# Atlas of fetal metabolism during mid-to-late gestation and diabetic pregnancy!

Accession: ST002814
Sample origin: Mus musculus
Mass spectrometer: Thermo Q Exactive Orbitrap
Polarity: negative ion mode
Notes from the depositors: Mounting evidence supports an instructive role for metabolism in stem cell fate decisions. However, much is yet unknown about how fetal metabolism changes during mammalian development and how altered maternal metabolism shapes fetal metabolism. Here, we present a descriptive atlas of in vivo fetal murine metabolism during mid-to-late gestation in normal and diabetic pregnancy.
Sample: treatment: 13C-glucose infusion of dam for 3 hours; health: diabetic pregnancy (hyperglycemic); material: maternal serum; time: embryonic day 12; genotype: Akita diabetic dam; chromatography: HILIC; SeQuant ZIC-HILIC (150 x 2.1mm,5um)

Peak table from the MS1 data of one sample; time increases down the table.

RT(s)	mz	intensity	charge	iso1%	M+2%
255	190.0504	3.6e5	1	18	-
255	181.0256	3.0e5	-	-	-
255	186.0439	2.0e5	1	23	86
255	92.0102	1.5e5	-	-	-
255	206.0452	1.3e5	-	-	-
255	200.0596	7.5e4	-	-	-
255	238.0423	5.9e4	-	-	-
255	79.9554	5.7e4	-	-	-
255	377.1405	3.7e4	-	-	-
255	232.0860	3.4e4	-	-	-
255	182.9979	3.3e4	-	-	-
255	408.1392	3.3e4	-	-	-
255	135.0812	3.0e4	-	-	-
255	412.1012	2.8e4	-	-	-
255	215.0458	2.6e4	-	-	-
255	472.0688	2.0e4	-	-	-
259	89.0200	4.2e5	1	13	24
259	89.0146	3.9e5	-	-	-
259	226.0819	2.0e5	-	-	-
259	233.0825	1.4e5	1	22	58
259	90.0355	1.2e5	-	-	-
259	338.0354	1.2e5	-	-	-
259	89.0175	1.2e5	-	-	-
259	189.0557	8.9e4	-	-	-
259	263.0219	8.8e4	-	-	-
259	103.0426	7.9e4	-	-	-
259	110.0343	6.8e4	-	-	-
259	164.0337	6.7e4	-	-	-
259	182.9385	6.5e4	-	-	-
259	174.0392	5.2e4	-	-	-
259	236.0843	4.2e4	-	-	-
259	357.0065	4.1e4	-	-	-
259	193.0607	3.8e4	-	-	-
259	221.0108	3.3e4	-	-	-
259	227.0912	3.3e4	-	-	-
259	411.0880	3.1e4	-	-	-
259	236.0925	3.0e4	-	-	-
259	197.0303	3.0e4	-	-	-
259	150.0214	2.4e4	-	-	-
259	375.1577	2.2e4	-	-	-
259	133.0297	2.1e4	-	-	-
259	266.0095	2.0e4	-	-	-
262	170.9953	2.1e5	-	-	-
262	288.9847	1.9e5	-	-	-
262	183.0272	1.3e5	-	-	-
262	270.9744	9.8e4	-	-	-
262	130.0802	8.6e4	-	-	-
262	78.9939	6.8e4	-	-	-
262	359.1232	6.0e4	-	-	-
262	287.9885	5.2e4	-	-	-
262	381.2014	4.5e4	-	-	-
262	184.0446	4.0e4	-	-	-
262	245.1381	3.6e4	-	-	-
262	192.9966	3.4e4	-	-	-
262	173.9560	3.4e4	-	-	-
262	232.9233	3.4e4	-	-	-
262	223.0379	3.3e4	-	-	-
262	260.0583	3.3e4	-	-	-
262	166.0599	3.1e4	-	-	-
262	238.0911	3.1e4	-	-	-
262	192.0657	2.9e4	-	-	-
262	166.1095	2.9e4	-	-	-
262	353.0320	2.9e4	-	-	-
262	145.0125	2.6e4	-	-	-
262	310.1282	2.5e4	-	-	-
262	188.0595	2.4e4	-	-	-
262	216.0863	2.3e4	-	-	-
262	244.1177	2.3e4	-	-	-
262	340.0841	2.3e4	-	-	-
262	160.9477	2.2e4	-	-	-
262	117.0350	1.9e4	-	-	-
265	172.9563	3.1e5	-	-	-
265	130.0460	1.7e5	-	-	-
265	185.0552	1.2e5	-	-	-
265	347.1095	1.1e5	-	-	-
265	130.0908	9.9e4	-	-	-
265	219.0760	7.1e4	-	-	-
265	74.0232	6.5e4	-	-	-
265	238.1072	6.5e4	-	-	-
265	181.0160	6.3e4	-	-	-
265	192.0320	5.5e4	-	-	-
265	165.0306	5.4e4	-	-	-
265	291.9950	5.4e4	-	-	-
265	237.0901	5.1e4	-	-	-
265	170.0999	5.1e4	-	-	-
265	343.0619	4.9e4	-	-	-
265	174.0757	4.8e4	-	-	-
265	142.0856	4.7e4	-	-	-
265	213.1119	3.9e4	-	-	-
265	208.9332	3.7e4	-	-	-
265	162.0214	3.3e4	-	-	-
265	239.0911	2.9e4	-	-	-
265	252.9593	2.7e4	-	-	-
265	151.0384	2.5e4	-	-	-
265	178.0164	2.3e4	-	-	-
265	214.0687	2.3e4	-	-	-
265	174.9532	2.0e4	-	-	-
269	89.0331	3.4e5	-	-	-
269	130.0690	2.0e5	-	-	-
269	182.9348	1.6e5	-	-	-
269	197.0206	1.6e5	-	-	-
269	336.0710	1.4e5	-	-	-
269	130.1032	1.2e5	-	-	-
269	304.0512	1.1e5	-	-	-
269	130.0805	1.1e5	-	-	-
269	270.1007	1.0e5	-	-	-
269	348.0896	9.6e4	-	-	-
269	207.0760	9.3e4	-	-	-
269	130.0898	7.9e4	-	-	-
269	393.0704	6.0e4	-	-	-
269	159.0282	5.8e4	-	-	-
269	324.1648	5.6e4	-	-	-
269	118.0493	5.0e4	-	-	-
269	154.9456	4.7e4	-	-	-
269	170.0782	4.7e4	-	-	-
269	94.9687	3.7e4	-	-	-
269	166.0294	3.5e4	-	-	-
269	220.1176	3.0e4	-	-	-
269	379.0547	2.8e4	-	-	-
269	175.0167	2.8e4	-	-	-
269	110.0231	2.3e4	-	-	-
269	227.0854	2.0e4	-	-	-
272	196.0712	3.9e5	1	8	-
272	202.1070	1.9e5	-	-	-
272	264.1077	1.6e5	-	-	-
272	92.0569	9.0e4	-	-	-
272	243.1225	8.3e4	-	-	-
272	115.0020	8.2e4	-	-	-
272	301.9991	8.1e4	-	-	-
272	144.9738	7.5e4	-	-	-
272	230.1132	4.4e4	-	-	-
272	151.0055	4.4e4	-	-	-
272	291.0393	4.0e4	-	-	-
272	142.9944	3.6e4	-	-	-
272	226.0738	3.0e4	-	-	-
272	131.0437	3.0e4	-	-	-
272	220.1455	2.1e4	-	-	-
272	231.0974	2.1e4	-	-	-
275	88.9997	2.1e5	-	-	-
275	160.0962	1.7e5	-	-	-
275	158.1170	1.5e5	-	-	-
275	183.0288	1.3e5	-	-	-
275	149.0437	8.9e4	-	-	-
275	90.0490	5.7e4	-	-	-
275	276.0378	4.0e4	-	-	-
275	150.0156	3.3e4	-	-	-
275	95.0035	3.2e4	-	-	-
275	134.9715	2.2e4	-	-	-
275	184.0964	1.9e4	-	-	-
275	275.9340	1.8e4	-	-	-
278	306.0565	2.2e5	1	14	-
278	308.0721	1.4e5	-	-	-
278	302.0343	7.4e4	-	-	-
278	200.1027	3.1e4	-	-	-
278	171.1204	2.3e4	-	-	-
281	130.1013	1.9e5	-	-	-
281	182.9879	1.4e5	-	-	-
281	130.1258	1.2e5	-	-	-
281	300.1188	1.0e5	1	14	-
281	328.0982	8.7e4	-	-	-
281	220.0916	6.5e4	-	-	-
281	310.0953	5.8e4	1	34	-
281	124.9824	5.6e4	-	-	-
281	131.0827	5.1e4	-	-	-
281	123.9871	4.9e4	-	-	-
281	200.0510	4.5e4	-	-	-
281	92.0360	4.5e4	-	-	-
281	280.0771	4.4e4	-	-	-
281	130.0922	4.2e4	-	-	-
281	259.0672	3.5e4	-	-	-
281	236.9786	3.4e4	-	-	-
281	166.0762	3.3e4	-	-	-
281	224.0815	3.0e4	-	-	-
281	130.0745	2.9e4	-	-	-
281	205.0816	2.7e4	-	-	-
281	181.0353	2.7e4	-	-	-
281	293.1092	2.6e4	-	-	-
281	161.0917	2.3e4	-	-	-
281	261.1484	1.6e4	-	-	-
284	273.0752	3.0e5	1	7	-
284	173.0552	1.8e5	1	7	-
284	217.0815	1.3e5	1	25	25
284	182.8968	1.3e5	-	-	-
284	130.0817	9.6e4	-	-	-
284	251.0307	7.5e4	-	-	-
284	101.9792	6.1e4	-	-	-
284	373.0903	4.0e4	-	-	-
284	357.9365	3.2e4	-	-	-
284	265.1031	3.1e4	-	-	-
284	162.9385	3.0e4	-	-	-
284	239.9861	3.0e4	-	-	-
284	176.0550	2.7e4	-	-	-
284	117.0735	2.3e4	-	-	-
284	349.0848	2.3e4	-	-	-
284	134.0806	2.1e4	-	-	-
284	215.0548	2.0e4	-	-	-
284	113.0250	1.7e4	-	-	-
284	166.0471	1.4e4	-	-	-
284	169.0855	1.4e4	-	-	-
288	156.0115	1.8e5	-	-	-
288	130.0807	9.9e4	-	-	-
288	201.1117	9.8e4	-	-	-
288	182.9544	9.5e4	-	-	-
288	179.0657	8.2e4	-	-	-
288	112.0217	6.9e4	-	-	-
288	339.9256	6.3e4	-	-	-
288	130.0655	4.6e4	-	-	-
288	213.0113	4.3e4	-	-	-
288	241.1068	4.2e4	-	-	-
288	236.0511	3.7e4	-	-	-
288	283.1321	3.6e4	-	-	-
288	158.0182	3.5e4	-	-	-
288	130.0957	3.3e4	-	-	-
288	94.9909	2.2e4	-	-	-
288	146.9448	2.1e4	-	-	-
288	338.9293	1.8e4	-	-	-
288	226.9526	1.7e4	-	-	-
291	250.0669	3.8e5	1	22	15
291	188.0348	7.1e4	-	-	-
291	233.0201	6.6e4	-	-	-
291	190.0810	6.5e4	-	-	-
291	157.0149	6.2e4	-	-	-
291	444.1967	4.0e4	-	-	-
291	182.9444	3.4e4	-	-	-
291	100.0388	2.9e4	-	-	-
291	148.9686	2.7e4	-	-	-
291	182.9760	2.6e4	-	-	-
291	127.0496	2.5e4	-	-	-
291	147.9945	2.5e4	-	-	-
291	253.0773	2.2e4	-	-	-
291	189.0866	2.0e4	-	-	-
291	103.0276	2.0e4	-	-	-
291	343.8970	1.7e4	-	-	-
291	86.0232	1.6e4	-	-	-
291	259.9195	1.6e4	-	-	-
294	130.1030	1.4e5	-	-	-
294	150.0378	1.1e5	-	-	-
294	91.0205	4.6e4	-	-	-
294	237.9491	3.3e4	-	-	-
294	322.0074	2.6e4	-	-	-
294	207.0245	2.3e4	-	-	-
297	235.9523	4.9e5	-	-	-
297	144.0285	3.4e5	1	12	-
297	317.0992	1.8e5	1	11	-
297	126.0180	1.5e5	-	-	-
297	89.0138	1.1e5	-	-	-
297	406.1966	7.1e4	-	-	-
297	266.0620	6.9e4	-	-	-
297	269.0404	5.8e4	-	-	-
297	278.1233	5.6e4	-	-	-
297	236.9519	5.0e4	-	-	-
297	153.0289	4.6e4	-	-	-
297	209.0400	4.5e4	-	-	-
297	231.0221	3.4e4	-	-	-
297	341.1183	3.3e4	-	-	-
297	182.9794	3.0e4	-	-	-
297	242.0504	3.0e4	-	-	-
297	284.1433	2.5e4	-	-	-
297	272.0491	2.4e4	-	-	-
297	310.0409	2.3e4	-	-	-
297	249.1482	2.3e4	-	-	-
300	225.0632	3.9e5	1	13	-
300	320.1600	2.3e5	1	18	-
300	414.1686	2.3e5	1	20	-
300	288.0590	1.8e5	-	-	-
300	429.1523	1.3e5	-	-	-
300	407.1706	7.8e4	-	-	-
300	203.0659	7.4e4	-	-	-
300	313.9297	6.4e4	-	-	-
300	265.0560	6.0e4	-	-	-
300	116.0489	5.5e4	-	-	-
300	241.0372	5.1e4	-	-	-
300	279.0933	3.9e4	-	-	-
300	134.0265	3.5e4	-	-	-
300	139.0053	3.3e4	-	-	-
300	99.0435	1.9e4	-	-	-
300	173.0075	1.7e4	-	-	-
300	94.9822	1.5e4	-	-	-
300	94.9759	1.3e4	-	-	-
303	189.0389	4.4e5	-	-	-
303	182.9371	1.4e5	-	-	-
303	284.0612	1.3e5	-	-	-
303	283.0770	1.2e5	-	-	-
303	216.0976	6.5e4	-	-	-
303	287.0711	5.6e4	-	-	-
303	145.0601	4.7e4	-	-	-
303	176.0007	4.0e4	-	-	-
303	336.0780	3.7e4	-	-	-
303	305.0687	3.5e4	-	-	-
303	184.9528	2.9e4	-	-	-
303	142.0645	2.3e4	-	-	-
303	94.9909	2.1e4	-	-	-
303	193.0339	1.9e4	-	-	-
306	222.0685	3.0e5	-	-	-
306	126.9033	2.5e5	-	-	-
306	224.0753	2.3e5	-	-	-
306	284.0140	2.2e5	-	-	-
306	223.0721	2.2e5	-	-	-
306	425.1080	2.0e5	-	-	-
306	227.0856	1.5e5	-	-	-
306	380.9871	1.5e5	-	-	-
306	136.0387	1.4e5	-	-	-
306	387.1157	1.2e5	-	-	-
306	130.0493	1.0e5	-	-	-
306	225.0787	9.8e4	-	-	-
306	316.1151	5.5e4	-	-	-
306	203.0036	4.9e4	-	-	-
306	406.0887	4.5e4	-	-	-
306	125.9892	3.6e4	-	-	-
306	162.0546	2.4e4	-	-	-
306	122.0231	1.9e4	-	-	-
309	344.0736	1.3e5	-	-	-
309	421.1098	1.2e5	-	-	-
309	347.0166	9.7e4	-	-	-
309	389.0840	9.7e4	-	-	-
309	355.0533	8.1e4	-	-	-
309	422.1134	6.5e4	-	-	-
309	602.1956	5.8e4	-	-	-
309	262.0322	5.8e4	-	-	-
309	184.9325	5.7e4	-	-	-
309	132.1013	5.4e4	-	-	-
309	203.1572	4.3e4	-	-	-
309	154.0493	4.0e4	-	-	-
309	738.1850	3.6e4	-	-	-
309	155.0447	2.5e4	-	-	-
312	398.8762	1.4e5	-	-	-
312	115.0020	1.0e5	-	-	-
312	187.0594	9.1e4	-	-	-
312	102.0180	8.6e4	-	-	-
312	298.9618	7.0e4	-	-	-
312	403.0119	6.9e4	-	-	-
312	516.1588	5.8e4	-	-	-
312	326.9487	5.1e4	-	-	-
312	184.9513	4.0e4	-	-	-
312	517.1431	3.7e4	-	-	-
312	121.0490	3.4e4	-	-	-
312	203.1107	3.3e4	-	-	-
312	399.9949	3.2e4	-	-	-
312	352.0460	2.6e4	-	-	-
315	477.0576	3.7e5	1	14	-
315	399.2916	2.1e5	1	13	-
315	398.8634	1.8e5	-	-	-
315	716.2035	1.5e5	1	25	-
315	95.9786	1.3e5	-	-	-
315	425.0771	1.1e5	-	-	-
315	547.0600	1.0e5	-	-	-
315	137.0339	7.3e4	-	-	-
315	502.0578	7.0e4	-	-	-
315	297.0133	5.3e4	-	-	-
315	293.1131	4.5e4	-	-	-
315	837.1241	4.0e4	-	-	-
315	536.1265	3.6e4	-	-	-
315	724.1893	3.2e4	-	-	-
315	497.0577	3.0e4	-	-	-
315	613.1512	2.8e4	-	-	-
315	129.9986	2.7e4	-	-	-
315	250.1436	1.9e4	-	-	-
315	269.2475	1.8e4	-	-	-
318	406.0702	3.5e5	-	-	-
318	599.1247	3.2e5	1	18	-
318	80.9727	3.1e5	-	-	-
318	632.1702	3.0e5	1	43	14
318	607.1106	3.0e5	1	23	-
318	225.0327	2.1e5	-	-	-
318	363.1046	1.7e5	-	-	-
318	203.0292	1.7e5	-	-	-
318	399.2988	1.5e5	-	-	-
318	459.0475	1.3e5	-	-	-
318	259.1289	1.2e5	-	-	-
318	78.9570	1.0e5	-	-	-
318	99.7706	1.0e5	-	-	-
318	606.1142	8.8e4	-	-	-
318	157.0602	5.9e4	-	-	-
318	224.0365	5.7e4	-	-	-
318	389.0477	4.8e4	-	-	-
318	277.0137	4.7e4	-	-	-
318	938.2290	4.2e4	-	-	-
318	424.0810	3.9e4	-	-	-
318	323.0195	3.7e4	-	-	-
318	412.1191	2.7e4	-	-	-
318	399.8735	2.5e4	-	-	-
318	615.0969	1.8e4	-	-	-
322	199.0088	3.6e5	-	-	-
322	610.1676	2.9e5	1	23	-
322	399.0525	2.9e5	-	-	-
322	821.1512	2.2e5	1	20	-
322	398.9878	1.8e5	-	-	-
322	199.0171	1.8e5	-	-	-
322	182.9895	1.6e5	-	-	-
322	637.0803	1.2e5	-	-	-
322	399.0030	1.2e5	-	-	-
322	96.9758	1.1e5	-	-	-
322	242.0768	1.1e5	-	-	-
322	843.1331	9.8e4	1	27	-
322	399.1159	9.8e4	-	-	-
322	829.1371	9.3e4	-	-	-
322	832.1942	8.7e4	-	-	-
322	112.9593	7.0e4	-	-	-
322	810.2120	6.1e4	-	-	-
322	184.9872	5.9e4	-	-	-
